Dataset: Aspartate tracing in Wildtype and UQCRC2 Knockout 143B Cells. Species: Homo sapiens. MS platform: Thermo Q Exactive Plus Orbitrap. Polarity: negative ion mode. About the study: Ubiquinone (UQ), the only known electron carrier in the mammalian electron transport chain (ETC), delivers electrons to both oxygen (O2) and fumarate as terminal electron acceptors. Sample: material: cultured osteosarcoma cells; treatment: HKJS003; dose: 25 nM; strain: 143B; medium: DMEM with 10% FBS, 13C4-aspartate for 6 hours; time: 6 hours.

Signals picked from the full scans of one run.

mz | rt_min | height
94.979 | 12.25 | 1.1e6
101.059 | 12.28 | 2.7e5
166.053 | 12.30 | 7.2e5
143.070 | 12.40 | 3.0e5
93.033 | 12.42 | 2.6e6
234.872 | 12.42 | 2.4e5
238.869 | 12.45 | 2.6e5
166.053 | 12.52 | 7.2e5
240.870 | 12.52 | 3.7e5
145.097 | 12.57 | 5.3e5
143.070 | 12.57 | 3.1e5
166.053 | 12.59 | 7.4e5
128.034 | 12.59 | 6.1e5
128.034 | 12.69 | 6.6e5
116.070 | 12.72 | 3.0e5
110.023 | 12.74 | 2.8e5
320.062 | 12.76 | 2.9e6
302.051 | 12.76 | 2.5e6
240.051 | 12.76 | 7.6e5
130.086 | 12.76 | 6.4e5
342.044 | 12.76 | 2.8e5
166.053 | 12.79 | 7.1e5
419.987 | 12.79 | 6.4e5
91.021 | 12.81 | 2.9e5
93.033 | 12.84 | 2.8e6
106.040 | 12.84 | 8.9e5
107.035 | 12.84 | 4.3e5
143.070 | 12.84 | 3.1e5
121.039 | 12.84 | 2.9e5
91.021 | 12.91 | 2.8e5
116.070 | 12.96 | 2.7e5
128.034 | 12.98 | 6.9e5
166.053 | 13.03 | 7.4e5
121.039 | 13.03 | 3.2e5
78.958 | 13.06 | 5.9e5
128.034 | 13.08 | 5.7e5
130.086 | 13.10 | 5.8e5
153.066 | 13.10 | 3.8e5
131.081 | 13.10 | 3.4e5
173.103 | 13.15 | 9.4e5
121.039 | 13.18 | 2.8e5
116.070 | 13.18 | 2.6e5
130.086 | 13.20 | 6.4e5
128.034 | 13.20 | 6.1e5
89.023 | 13.20 | 4.1e5
143.070 | 13.20 | 3.0e5
121.039 | 13.30 | 2.9e5
128.034 | 13.37 | 5.0e5
116.070 | 13.37 | 2.7e5
121.028 | 13.39 | 8.6e5
101.059 | 13.42 | 2.8e5
130.086 | 13.47 | 5.3e5
89.023 | 13.47 | 4.0e5
325.184 | 13.52 | 7.8e5
311.168 | 13.52 | 5.9e5
339.199 | 13.52 | 2.9e5
297.153 | 13.52 | 2.8e5
265.148 | 13.52 | 2.5e5
121.039 | 13.54 | 2.7e5
128.034 | 13.59 | 4.9e5
78.958 | 13.59 | 4.4e5
143.070 | 13.59 | 3.1e5
129.054 | 13.59 | 2.7e5
166.053 | 13.61 | 8.0e5
130.086 | 13.61 | 6.3e5
91.021 | 13.61 | 2.7e5
128.034 | 13.69 | 5.9e5
106.040 | 13.73 | 1.2e6
121.028 | 13.73 | 8.6e5
107.035 | 13.73 | 4.4e5
121.039 | 13.73 | 3.4e5
130.086 | 13.78 | 5.3e5
143.070 | 13.78 | 3.0e5
115.075 | 13.81 | 1.6e6
166.053 | 13.81 | 8.5e5
123.044 | 13.86 | 9.7e5
128.034 | 13.86 | 5.9e5
101.059 | 13.86 | 2.7e5
128.034 | 13.93 | 5.3e5
89.023 | 13.93 | 4.1e5
91.021 | 13.93 | 2.8e5
130.086 | 13.95 | 6.4e5
121.039 | 13.95 | 3.3e5
143.070 | 13.95 | 3.3e5
129.054 | 13.95 | 3.2e5
116.070 | 13.95 | 2.8e5
115.039 | 13.95 | 2.6e5
94.979 | 13.98 | 1.1e6
101.059 | 13.98 | 3.1e5
78.958 | 14.00 | 4.0e5
166.053 | 14.07 | 8.6e5
143.070 | 14.07 | 3.0e5
115.075 | 14.10 | 1.6e6
123.044 | 14.10 | 9.4e5
78.958 | 14.10 | 4.5e5
107.035 | 14.10 | 3.7e5
89.023 | 14.10 | 3.7e5
128.034 | 14.12 | 4.9e5
121.028 | 14.20 | 8.7e5
130.086 | 14.20 | 4.7e5
